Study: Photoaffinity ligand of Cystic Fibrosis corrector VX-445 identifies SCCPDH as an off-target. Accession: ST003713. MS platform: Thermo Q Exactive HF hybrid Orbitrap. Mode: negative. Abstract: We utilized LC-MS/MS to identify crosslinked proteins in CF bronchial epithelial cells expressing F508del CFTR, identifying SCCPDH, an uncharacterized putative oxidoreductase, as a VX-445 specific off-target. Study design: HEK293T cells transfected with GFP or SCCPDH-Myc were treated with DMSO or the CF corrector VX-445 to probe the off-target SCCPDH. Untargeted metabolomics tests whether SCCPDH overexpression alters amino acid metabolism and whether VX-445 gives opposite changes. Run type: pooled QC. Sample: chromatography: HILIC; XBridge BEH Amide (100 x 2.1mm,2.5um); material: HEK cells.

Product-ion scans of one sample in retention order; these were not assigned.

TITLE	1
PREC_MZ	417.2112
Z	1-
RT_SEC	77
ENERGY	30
mz | rel_int
57.9129 | 0.79
71.0140 | 0.82
87.0186 | 0.82
207.9818 | 3.30
289.0540 | 7.93
290.0628 | 2.47
303.3499 | 1.36
322.0514 | 2.34
336.9904 | 1.17
356.9921 | 0.88
417.2109 | 100.00
END

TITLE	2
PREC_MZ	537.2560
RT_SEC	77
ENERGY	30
mz | rel_int
57.0342 | 74.41
87.0086 | 97.17
95.0502 | 32.59
97.0657 | 36.57
99.0447 | 34.08
113.0598 | 66.70
145.0495 | 35.47
209.9514 | 56.64
240.8400 | 26.66
259.1189 | 62.60
331.1766 | 43.38
333.1536 | 39.53
347.1711 | 61.47
407.1862 | 29.27
537.2535 | 100.00
END

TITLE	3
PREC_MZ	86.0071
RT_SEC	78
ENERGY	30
mz | rel_int
78.6046 | 2.45
86.0072 | 100.00
END

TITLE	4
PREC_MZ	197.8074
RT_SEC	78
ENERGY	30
mz | rel_int
160.8413 | 38.28
162.8385 | 100.00
197.8076 | 82.13
END

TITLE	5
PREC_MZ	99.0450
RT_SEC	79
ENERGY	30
mz | rel_int
57.0343 | 100.00
99.0452 | 23.46
END

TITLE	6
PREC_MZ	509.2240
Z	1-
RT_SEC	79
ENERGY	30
mz | rel_int
51.9252 | 16.27
57.0344 | 30.93
97.0660 | 21.56
282.9955 | 28.15
284.9724 | 84.42
285.9734 | 27.17
286.9705 | 100.00
490.9979 | 50.10
END

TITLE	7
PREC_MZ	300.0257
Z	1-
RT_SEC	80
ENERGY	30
mz | rel_int
150.9878 | 5.06
151.9884 | 3.93
211.8491 | 2.43
267.9642 | 10.10
282.0160 | 2.58
283.9955 | 59.52
300.0270 | 100.00
END

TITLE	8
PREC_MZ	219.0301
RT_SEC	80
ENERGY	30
mz | rel_int
55.0194 | 25.41
132.9901 | 41.95
135.0058 | 37.47
170.9877 | 52.31
178.9924 | 55.10
198.9817 | 100.00
198.9987 | 79.67
END

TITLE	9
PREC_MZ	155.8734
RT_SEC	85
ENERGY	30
mz | rel_int
57.9754 | 100.00
62.3936 | 4.15
66.9246 | 4.38
67.3360 | 4.68
77.2770 | 4.73
78.6856 | 4.78
82.4294 | 4.87
83.7361 | 4.51
155.8735 | 95.61
END

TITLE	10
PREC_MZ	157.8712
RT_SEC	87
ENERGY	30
mz | rel_int
57.9754 | 100.00
59.9714 | 5.82
92.3285 | 4.08
157.8712 | 93.85
END

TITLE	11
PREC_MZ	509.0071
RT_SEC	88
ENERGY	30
mz | rel_int
68.9958 | 31.67
78.9591 | 4.74
112.9848 | 72.22
152.9952 | 10.09
255.2334 | 5.75
281.2486 | 100.00
282.2523 | 4.11
283.2635 | 12.78
303.3564 | 5.90
END

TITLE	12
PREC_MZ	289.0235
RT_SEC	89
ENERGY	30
mz | rel_int
71.0144 | 36.09
77.0223 | 35.97
79.9229 | 33.85
93.0348 | 73.29
113.0599 | 39.29
204.9877 | 42.74
228.9907 | 100.00
248.9960 | 62.77
268.9815 | 40.65
END

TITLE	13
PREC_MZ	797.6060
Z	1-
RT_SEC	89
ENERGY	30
mz | rel_int
207.8214 | 6.73
241.2168 | 33.01
288.2927 | 100.00
466.2931 | 4.07
737.5842 | 61.72
END

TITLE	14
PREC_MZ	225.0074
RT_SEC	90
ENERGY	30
mz | rel_int
93.0015 | 3.64
126.9040 | 15.73
176.9955 | 4.88
204.9894 | 21.91
208.9758 | 60.31
225.0074 | 100.00
END

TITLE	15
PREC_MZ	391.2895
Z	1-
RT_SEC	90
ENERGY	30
mz | rel_int
67.9189 | 26.15
112.9846 | 36.28
194.8541 | 27.59
199.1699 | 31.96
244.0496 | 29.86
266.9865 | 100.00
END

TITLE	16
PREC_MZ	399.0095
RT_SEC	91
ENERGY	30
mz | rel_int
64.9674 | 73.69
114.9062 | 63.49
231.0046 | 100.00
236.2430 | 66.22
END

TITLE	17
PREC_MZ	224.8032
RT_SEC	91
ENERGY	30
mz | rel_int
75.0716 | 4.55
126.9046 | 17.59
204.9892 | 27.22
208.9757 | 34.03
213.0897 | 4.55
224.8033 | 100.00
END

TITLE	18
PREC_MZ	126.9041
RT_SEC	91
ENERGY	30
mz | rel_int
54.1630 | 3.36
54.1667 | 3.16
93.0369 | 2.82
112.5012 | 3.16
126.9040 | 100.00
END

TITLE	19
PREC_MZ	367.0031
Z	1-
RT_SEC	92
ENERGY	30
mz | rel_int
206.1484 | 55.22
211.1782 | 100.00
219.0044 | 53.37
242.9883 | 63.43
306.9806 | 67.72
END

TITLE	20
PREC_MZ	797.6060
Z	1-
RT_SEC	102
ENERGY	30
mz | rel_int
241.2173 | 35.13
288.2926 | 100.00
737.5856 | 71.24
END

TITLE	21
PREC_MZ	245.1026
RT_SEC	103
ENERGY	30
mz | rel_int
59.0136 | 4.86
70.0631 | 6.01
76.0196 | 9.24
87.0088 | 16.15
124.1092 | 15.45
141.0706 | 4.53
158.0971 | 15.97
167.1156 | 9.62
168.0992 | 64.74
185.0812 | 5.59
197.0926 | 4.35
201.1027 | 14.17
202.0871 | 100.00
204.9892 | 4.05
211.1056 | 9.93
END

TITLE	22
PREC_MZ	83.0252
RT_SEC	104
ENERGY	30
mz | rel_int
51.3956 | 4.49
66.9590 | 5.44
83.0251 | 100.00
END

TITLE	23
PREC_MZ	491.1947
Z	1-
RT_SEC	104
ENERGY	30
mz | rel_int
183.7999 | 4.34
202.0889 | 8.04
245.0934 | 100.00
387.6728 | 4.04
END

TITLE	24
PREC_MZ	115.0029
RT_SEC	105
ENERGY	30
mz | rel_int
71.0138 | 100.00
115.0034 | 13.64
END

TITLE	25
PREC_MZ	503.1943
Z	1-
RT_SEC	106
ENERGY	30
mz | rel_int
124.0759 | 6.05
124.1089 | 4.28
168.0997 | 4.85
202.0875 | 9.84
213.1030 | 4.41
245.0938 | 45.21
460.1686 | 4.10
503.1942 | 100.00
END

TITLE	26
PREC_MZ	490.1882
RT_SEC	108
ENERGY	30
mz | rel_int
75.0015 | 5.82
135.9530 | 6.82
202.0874 | 12.29
244.0869 | 100.00
245.0932 | 91.36
290.0756 | 6.66
314.8285 | 6.75
334.1220 | 6.62
448.6949 | 6.73
479.6581 | 7.90
END

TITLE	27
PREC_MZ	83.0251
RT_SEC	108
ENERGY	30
mz | rel_int
66.9591 | 25.76
83.0251 | 100.00
END

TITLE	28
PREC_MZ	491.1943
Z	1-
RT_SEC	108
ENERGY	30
mz | rel_int
168.0990 | 5.76
202.0873 | 10.57
245.0933 | 100.00
END

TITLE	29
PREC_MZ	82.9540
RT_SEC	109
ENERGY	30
mz | rel_int
52.9153 | 2.30
66.9592 | 7.09
82.9542 | 100.00
END

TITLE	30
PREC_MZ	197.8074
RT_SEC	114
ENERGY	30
mz | rel_int
61.9882 | 55.37
96.9587 | 5.33
110.0704 | 7.15
160.8416 | 41.31
162.8385 | 100.00
197.8075 | 78.27
END

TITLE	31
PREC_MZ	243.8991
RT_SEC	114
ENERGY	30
mz | rel_int
61.9882 | 100.00
197.9059 | 33.54
243.8991 | 34.86
END

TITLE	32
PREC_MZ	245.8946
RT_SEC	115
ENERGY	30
mz | rel_int
61.9881 | 100.00
199.9013 | 31.52
245.8947 | 34.59
END

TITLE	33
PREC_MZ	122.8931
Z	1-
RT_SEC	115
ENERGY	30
mz | rel_int
55.3341 | 40.23
71.3175 | 44.68
82.6273 | 43.58
90.7234 | 57.96
107.7352 | 54.64
122.8931 | 100.00
END

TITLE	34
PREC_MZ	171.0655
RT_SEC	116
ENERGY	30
mz | rel_int
61.9882 | 6.56
92.9957 | 13.59
104.9950 | 14.97
120.9902 | 5.59
124.8903 | 49.73
127.0756 | 100.00
142.9920 | 17.20
171.0656 | 11.86
END

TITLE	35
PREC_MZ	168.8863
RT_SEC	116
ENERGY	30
mz | rel_int
61.9882 | 11.27
122.8936 | 100.00
128.9947 | 4.60
150.9882 | 22.53
END

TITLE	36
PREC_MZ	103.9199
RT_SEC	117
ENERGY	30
mz | rel_int
56.9174 | 4.73
62.0833 | 5.47
68.0815 | 5.37
72.9112 | 6.20
103.9198 | 100.00
END

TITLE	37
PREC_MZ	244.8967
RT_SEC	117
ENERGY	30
mz | rel_int
61.9881 | 85.91
62.9852 | 23.72
62.9923 | 9.32
70.0631 | 5.13
76.0193 | 10.24
77.9578 | 5.60
106.9177 | 18.96
124.1090 | 15.65
141.0709 | 8.74
152.9108 | 34.86
158.0969 | 17.29
167.1145 | 9.06
168.0991 | 73.93
180.9899 | 7.13
196.0555 | 4.67
197.0929 | 7.55
197.9058 | 7.69
198.9037 | 83.43
199.9013 | 5.10
201.1028 | 15.85
202.0870 | 100.00
204.9899 | 13.56
211.1044 | 7.28
216.9876 | 8.44
224.9966 | 11.88
244.8977 | 26.29
END

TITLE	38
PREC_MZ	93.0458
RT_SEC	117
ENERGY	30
mz | rel_int
78.2600 | 11.30
93.0458 | 100.00
END

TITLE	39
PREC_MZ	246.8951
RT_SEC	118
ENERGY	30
mz | rel_int
61.9882 | 100.00
62.9852 | 6.38
154.9088 | 4.10
178.9926 | 5.78
200.9006 | 25.59
206.9865 | 6.49
207.8234 | 6.29
207.8463 | 7.09
226.9939 | 10.97
246.8937 | 35.82
END

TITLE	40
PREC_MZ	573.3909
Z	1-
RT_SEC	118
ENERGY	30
mz | rel_int
78.9587 | 4.45
224.0697 | 6.95
288.2927 | 100.00
513.3690 | 82.18
END
